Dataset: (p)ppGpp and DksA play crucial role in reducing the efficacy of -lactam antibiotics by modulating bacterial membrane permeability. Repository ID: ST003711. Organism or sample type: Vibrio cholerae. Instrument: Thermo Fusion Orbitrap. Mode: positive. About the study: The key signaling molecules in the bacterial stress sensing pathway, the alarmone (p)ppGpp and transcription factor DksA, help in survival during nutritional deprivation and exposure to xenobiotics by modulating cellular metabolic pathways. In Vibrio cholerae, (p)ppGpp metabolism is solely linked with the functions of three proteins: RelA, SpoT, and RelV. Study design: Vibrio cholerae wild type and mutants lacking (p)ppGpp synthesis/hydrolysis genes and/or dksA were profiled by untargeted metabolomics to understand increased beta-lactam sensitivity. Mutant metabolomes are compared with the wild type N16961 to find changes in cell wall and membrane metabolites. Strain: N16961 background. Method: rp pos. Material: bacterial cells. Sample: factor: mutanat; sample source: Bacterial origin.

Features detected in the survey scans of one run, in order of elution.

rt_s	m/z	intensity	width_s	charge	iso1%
538	214.1801	3.1e4	7	-	-
538	455.1313	2.3e4	12	-	-
538	185.1173	2.2e4	7	-	-
538	183.1372	2.1e4	23	-	-
538	206.1023	1.3e4	179	-	-
538	120.9808	1.1e4	14	-	-
538	175.9852	1.0e4	108	-	-
538	149.0961	8.1e3	14	-	-
538	355.2820	6.5e3	46	-	-
538	318.1444	5.6e3	48	-	-
540	441.1521	4.0e4	9	-	-
540	144.1384	1.5e4	67	-	-
540	442.3011	1.1e4	110	-	-
540	277.1047	1.1e4	9	-	-
540	275.1253	1.1e4	20	-	-
540	249.1484	1.1e4	16	-	-
540	225.1485	9.8e3	27	-	-
540	253.1437	7.7e3	18	-	-
540	239.0890	6.6e3	34	-	-
540	149.1325	5.3e3	11	-	-
540	449.3603	5.1e3	25	-	-
540	279.2725	4.4e3	11	-	-
540	142.0350	4.3e3	14	-	-
542	275.0890	3.8e4	7	-	-
542	287.2217	3.5e4	330	1	21
542	203.1066	2.5e4	11	-	-
542	335.2541	1.4e4	9	-	-
542	186.2216	1.2e4	14	-	-
542	162.9737	8.1e3	78	-	-
542	394.3470	6.7e3	241	-	-
542	84.0445	4.2e3	23	-	-
542	153.0070	4.2e3	9	-	-
543	167.1067	2.9e4	30	-	-
543	282.2217	1.4e4	422	-	-
543	307.1158	9.9e3	9	-	-
543	121.0165	9.2e3	179	-	-
543	225.0886	7.6e3	12	-	-
543	441.2097	6.0e3	11	-	-
543	295.2244	4.9e3	11	-	-
543	149.9720	4.6e3	12	-	-
545	255.0588	2.9e4	108	-	-
545	239.1258	2.5e4	9	-	-
545	229.1199	1.5e4	9	-	-
545	118.0686	7.4e3	291	-	-
545	173.0786	6.9e3	101	-	-
545	70.9806	6.8e3	110	-	-
545	306.2428	6.5e3	35	-	-
545	216.1288	6.5e3	46	-	-
547	107.9669	3.4e4	211	-	-
547	179.1043	2.2e4	7	-	-
547	285.1912	1.5e4	165	-	-
547	389.2510	1.1e4	7	-	-
547	225.1962	1.1e4	16	-	-
547	163.1118	9.5e3	20	-	-
547	120.0198	9.1e3	163	-	-
547	185.0809	8.7e3	28	-	-
547	243.0992	7.2e3	23	-	-
547	311.2559	7.1e3	53	-	-
547	501.3763	6.9e3	11	-	-
547	315.1568	6.7e3	28	-	-
547	226.1591	6.6e3	67	-	-
547	122.9295	6.6e3	21	-	-
547	206.0668	5.0e3	16	-	-
549	441.2977	3.5e4	138	-	-
549	184.0581	3.5e4	66	-	-
549	163.0390	3.5e4	7	-	-
549	157.0836	3.3e4	115	-	-
549	181.0495	1.9e4	7	-	-
549	80.9480	1.7e4	78	-	-
549	199.1805	1.4e4	232	-	-
549	125.9863	1.3e4	101	-	-
549	151.0452	1.1e4	222	-	-
549	563.1615	1.1e4	62	-	-
549	217.1071	8.3e3	106	-	-
549	307.1516	7.5e3	28	-	-
549	105.0398	7.2e3	128	-	-
549	251.1641	6.7e3	23	-	-
549	421.3221	6.1e3	48	-	-
549	496.4208	5.6e3	14	-	-
549	299.2467	5.5e3	14	-	-
549	158.0125	5.5e3	11	-	-
549	343.1314	4.9e3	12	-	-
550	115.1118	2.2e4	14	-	-
550	279.1202	2.1e4	11	-	-
550	293.1358	2.0e4	18	-	-
550	223.1304	1.8e4	12	-	-
550	251.1282	1.4e4	7	-	-
550	257.0784	1.1e4	21	-	-
550	442.1554	1.0e4	20	-	-
550	265.1409	8.3e3	27	-	-
550	235.1303	7.6e3	28	-	-
550	81.0172	7.0e3	82	-	-
550	327.2507	6.9e3	66	-	-
552	213.0887	3.2e4	12	-	-
552	191.1642	2.6e4	7	-	-
552	401.1596	2.5e4	12	-	-
552	193.1223	2.3e4	16	-	-
552	113.1074	1.5e4	138	-	-
552	257.1148	1.4e4	11	-	-
552	94.0653	9.8e3	137	-	-
